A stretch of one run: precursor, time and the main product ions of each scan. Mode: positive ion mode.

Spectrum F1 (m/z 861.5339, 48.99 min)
LARGE (15-100%)	283.016	284.019	285.020	579.518
SMALL (0-15%)	184.071	577.512	578.517

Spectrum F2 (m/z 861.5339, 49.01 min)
LARGE (15-100%)	282.987	283.984	285.003	579.489	601.584
SMALL (0-15%)	577.538	578.546	599.616	600.566	619.541	699.505	776.598	801.589	842.641	843.629	844.649

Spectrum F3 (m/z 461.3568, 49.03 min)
LARGE (15-100%)	99.045	141.047	155.119	289.086	303.057	307.151	321.198
SMALL (0-15%)	148.920

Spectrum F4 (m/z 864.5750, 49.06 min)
LARGE (15-100%)	258.032	381.098	540.719	570.468	578.340	607.564	611.431	620.537	624.489	679.788	702.483	713.138	745.629	763.548	804.389	829.575	846.678	847.671

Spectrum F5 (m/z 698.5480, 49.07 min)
LARGE (15-100%)	287.342	418.328	460.906	479.325	484.412	510.590	567.471	586.249	599.458	639.430	640.587	680.691
SMALL (0-15%)	324.972	332.159	409.503	535.368	536.527	681.395

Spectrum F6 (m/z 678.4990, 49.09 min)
LARGE (15-100%)	184.099	484.018	490.441	491.331	505.437
SMALL (0-15%)	185.034	396.374	416.310	430.292	455.432	469.513	487.247	633.861

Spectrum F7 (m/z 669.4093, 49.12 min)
LARGE (15-100%)	205.985	228.950	253.183	259.017	285.267	311.383	312.196	353.221	358.430	365.372	378.911	417.776	577.254	611.503	613.372	633.528	636.345	651.478

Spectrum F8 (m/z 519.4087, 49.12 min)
LARGE (15-100%)	262.255	263.301	461.385	489.387	501.471	510.412
SMALL (0-15%)	280.300	311.045	356.437	387.398	393.410	397.931	432.439	459.355	483.503	484.197	504.175	511.057

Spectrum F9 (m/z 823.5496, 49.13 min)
LARGE (15-100%)	120.965	184.071	222.011	339.285	365.301	459.242	485.258
SMALL (0-15%)	185.074	195.001	387.280

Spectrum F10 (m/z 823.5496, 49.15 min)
LARGE (15-100%)	222.003	459.228	485.298	487.341	805.549
SMALL (0-15%)	184.035	365.400	387.222	461.289	483.402	486.148	535.346	567.209	651.573	695.057	764.866	806.443	807.082

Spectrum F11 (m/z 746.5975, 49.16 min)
LARGE (15-100%)	183.984
SMALL (0-15%)	185.042	613.516	729.347

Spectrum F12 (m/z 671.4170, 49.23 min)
LARGE (15-100%)	184.043	227.083	279.118	303.159	330.318	395.435	417.418	488.710	601.523	610.587	611.594	612.605	613.684	635.686	636.693	639.554	653.619
SMALL (0-15%)	515.539

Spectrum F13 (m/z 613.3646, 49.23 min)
LARGE (15-100%)	444.175	445.178	500.237	501.240
SMALL (0-15%)	388.114	389.116	443.172	499.235	557.302

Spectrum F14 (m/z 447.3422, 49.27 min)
LARGE (15-100%)	141.170	289.211	307.182
SMALL (0-15%)	149.022	430.319

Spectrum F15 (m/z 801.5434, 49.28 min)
LARGE (15-100%)	184.045	185.092	219.080	462.153	489.404	659.698	741.726	742.918	774.589	783.498	784.531
SMALL (0-15%)	203.058	615.703	616.573	629.731	647.729	684.793	758.712

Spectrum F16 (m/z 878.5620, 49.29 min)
LARGE (15-100%)	184.021	636.280	679.466	818.427	819.662	850.698	860.615	861.705
SMALL (0-15%)	298.932	458.360	528.343	581.724	613.183	615.530	673.767	694.870	805.103	816.517

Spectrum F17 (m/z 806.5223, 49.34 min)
LARGE (15-100%)	184.050	195.010	370.204	588.405	607.538	705.638	747.712	788.588
SMALL (0-15%)	185.031	491.562	515.541	589.577	612.715	623.684	625.739	665.494	687.489	789.596

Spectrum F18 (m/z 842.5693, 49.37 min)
LARGE (15-100%)	184.170	267.012	283.058	297.313	463.451	500.389	519.701	549.270	561.539	577.456	601.539	603.799	605.555	660.425	662.718	702.694	784.602	825.640

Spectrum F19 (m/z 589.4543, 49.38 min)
LARGE (15-100%)	313.265	327.273
SMALL (0-15%)	135.033	161.026	259.176	308.223	314.151	367.329	571.536

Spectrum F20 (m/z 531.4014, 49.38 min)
LARGE (15-100%)	273.228	291.180	345.201	475.664	513.360
SMALL (0-15%)	97.008	208.028	294.332	389.212	399.321	426.935	465.442	470.919	528.138

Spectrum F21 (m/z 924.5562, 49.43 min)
LARGE (15-100%)	347.158	408.389	477.294	488.411	504.523	577.659	603.611	664.522	682.512	706.448	756.224	762.457	843.923	846.532	864.648	880.742	906.793	907.773

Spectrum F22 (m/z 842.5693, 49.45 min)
LARGE (15-100%)	184.089	458.209	484.184	491.351	494.361	528.649	550.559	578.206	659.432	660.447	675.935	701.673	738.355	740.540	746.848	783.432	796.850	824.625

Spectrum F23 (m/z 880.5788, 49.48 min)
LARGE (15-100%)	286.966	327.305	625.429	720.708	793.575	821.734	861.921	863.673
SMALL (0-15%)	305.003	549.010	567.416	617.383	692.461	782.671	818.328	836.722	860.751	862.596

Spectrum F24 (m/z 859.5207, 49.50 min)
LARGE (15-100%)	264.265	283.016	284.019	578.515
SMALL (0-15%)	184.071	252.266	518.487	577.511

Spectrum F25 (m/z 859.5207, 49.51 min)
LARGE (15-100%)	282.973	284.001	518.521	536.521	578.565	600.609
SMALL (0-15%)	506.548	520.593	577.738	599.589	618.579	698.706

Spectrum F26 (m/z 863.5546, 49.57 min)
LARGE (15-100%)	519.672	520.535	521.567	524.564	525.421	538.598	539.588	734.106	804.854	845.727
SMALL (0-15%)	266.247	386.128	427.225	701.707	750.535	770.786	777.192	827.721

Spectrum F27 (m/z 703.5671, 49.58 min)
LARGE (15-100%)	184.081
SMALL (0-15%)	327.178	365.295	398.431	475.202	485.416	503.450	573.485	626.693	630.609	685.534	689.253

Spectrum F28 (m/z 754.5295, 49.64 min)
LARGE (15-100%)	184.008
SMALL (0-15%)	185.089	694.692	695.603	696.532	737.203

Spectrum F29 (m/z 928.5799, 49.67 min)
LARGE (15-100%)	484.209	538.444	569.461	611.769	620.401	646.276	668.643	686.489	716.602	720.958	764.562	781.633	844.189	866.786	870.276	885.604	898.460	910.715

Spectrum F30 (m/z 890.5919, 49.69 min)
LARGE (15-100%)	258.108	383.431	425.205	562.509	606.623	627.416	633.799	649.792	691.415	737.623	783.456	789.673	813.493	858.711	871.735	872.800	873.744	881.334

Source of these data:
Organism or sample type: Homo sapiens
Acquired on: LTQ Orbitrap Velos
Preparation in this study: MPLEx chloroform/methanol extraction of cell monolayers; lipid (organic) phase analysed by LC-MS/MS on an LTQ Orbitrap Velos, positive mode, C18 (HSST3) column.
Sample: time: 12 h; extract: MPLEx chloroform/methanol, organic phase (lipids); strain: Calu-3; treatment: pandemic H1N1 influenza virus (Cal04); material: cultured lung cells, lipid extract; method: lipidomics LC-MS/MS, positive mode, C18 column, LTQ Orbitrap Velos
Project: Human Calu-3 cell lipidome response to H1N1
